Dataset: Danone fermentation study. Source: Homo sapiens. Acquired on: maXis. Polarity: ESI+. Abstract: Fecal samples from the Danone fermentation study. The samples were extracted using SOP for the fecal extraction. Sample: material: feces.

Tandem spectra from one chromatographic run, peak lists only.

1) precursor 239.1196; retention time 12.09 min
163.0753 -- 100, 105.0357 -- 45, 211.9408 -- 15, 164.0772 -- 14, 188.9207 -- 10, 197.9281 -- 10, 106.0410 -- 10, 77.0377 -- 10, 117.0895 -- 9, 136.9349 -- 8, 150.9565 -- 8, 158.9749 -- 8, 206.9345 -- 8, 170.9179 -- 7, 230.2085 -- 7, 149.0564 -- 7, 178.9144 -- 7, 209.9206 -- 6, 148.9739 -- 6, 163.0468 -- 6, 175.9178 -- 6, 234.0193 -- 6

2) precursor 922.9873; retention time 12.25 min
789.9918 -- 100, 677.9742 -- 78, 565.9627 -- 43, 247.9353 -- 29, 321.9274 -- 25, 245.9358 -- 16, 229.9249 -- 16, 319.9324 -- 16, 433.9432 -- 15, 453.9509 -- 15, 341.9365 -- 14, 678.9767 -- 14, 545.9548 -- 13, 657.9714 -- 11, 250.9131 -- 10, 454.9339 -- 9, 790.9902 -- 9, 339.9462 -- 9, 175.9899 -- 9, 543.9582 -- 8, 246.9199 -- 8, 411.9418 -- 7

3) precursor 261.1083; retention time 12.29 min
261.1091 -- 100, 125.0533 -- 11, 114.0633 -- 7, 221.0759 -- 6, 205.0112 -- 6, 93.0717 -- 5, 236.8746 -- 5, 249.0538 -- 5, 197.0146 -- 5, 223.1273 -- 5, 255.0103 -- 5, 183.0210 -- 5, 198.9063 -- 5, 163.0689 -- 5, 239.9767 -- 5, 178.0545 -- 4

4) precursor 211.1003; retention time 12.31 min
149.0587 -- 100, 105.0350 -- 36, 170.9174 -- 11, 150.0633 -- 10, 206.9657 -- 5, 192.1435 -- 4, 151.0751 -- 4, 163.0771 -- 4, 149.0328 -- 4, 193.9325 -- 4, 211.1038 -- 4, 168.0075 -- 4, 107.0341 -- 3, 179.0080 -- 3, 186.9303 -- 3, 199.0844 -- 3, 149.0033 -- 3

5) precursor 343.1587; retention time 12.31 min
163.0756 -- 100, 105.0340 -- 26, 164.0793 -- 17

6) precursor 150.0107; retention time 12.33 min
105.0330 -- 100, 150.0126 -- 36, 97.0646 -- 8, 118.9846 -- 7

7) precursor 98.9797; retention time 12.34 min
87.0033 -- 100, 96.0077 -- 96, 90.9544 -- 29

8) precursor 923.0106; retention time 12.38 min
923.0139 -- 100, 789.9870 -- 60, 677.9750 -- 42, 321.9288 -- 18, 565.9618 -- 16, 247.9322 -- 12, 678.9674 -- 10, 790.9910 -- 10, 319.9342 -- 8, 545.9508 -- 8, 453.9479 -- 8, 657.9714 -- 7, 341.9363 -- 6, 229.9220 -- 6, 451.9559 -- 6, 250.9107 -- 6, 431.9484 -- 5, 339.9378 -- 5, 454.9346 -- 5, 433.9393 -- 5, 248.9198 -- 4, 523.9552 -- 4

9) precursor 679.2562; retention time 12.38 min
365.1364 -- 100, 337.1046 -- 68, 366.1462 -- 20, 337.0599 -- 13, 350.8122 -- 9, 367.1440 -- 9, 164.0788 -- 8, 149.0584 -- 8, 590.7834 -- 8, 338.1112 -- 7, 642.6249 -- 7, 595.9768 -- 7, 519.6714 -- 6, 588.6862 -- 6, 462.4745 -- 6, 625.6784 -- 6, 269.8405 -- 6, 566.1884 -- 6, 437.1855 -- 5, 365.0226 -- 5, 393.9434 -- 5, 609.7094 -- 5

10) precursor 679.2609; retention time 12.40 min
365.1343 -- 100, 337.1073 -- 71, 366.1388 -- 40, 338.1050 -- 14, 105.0361 -- 9, 103.9299 -- 8, 192.0678 -- 7, 636.7468 -- 7, 340.1349 -- 7, 409.9983 -- 7, 182.9774 -- 6, 416.8917 -- 6, 412.8278 -- 5, 260.8718 -- 5, 555.8335 -- 5, 197.0105 -- 4, 243.1084 -- 4, 293.0389 -- 4, 445.3685 -- 4, 364.8371 -- 4, 632.2948 -- 4, 312.8945 -- 4

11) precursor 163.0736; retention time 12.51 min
163.0752 -- 100, 105.0330 -- 60, 119.0002 -- 12, 84.9578 -- 6, 117.9461 -- 5, 95.0446 -- 5, 124.9994 -- 5, 145.0143 -- 5, 117.0522 -- 4, 145.0471 -- 4, 117.9720 -- 3, 106.0376 -- 3, 86.9613 -- 3

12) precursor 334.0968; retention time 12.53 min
149.0594 -- 100, 150.0636 -- 15, 334.1007 -- 4
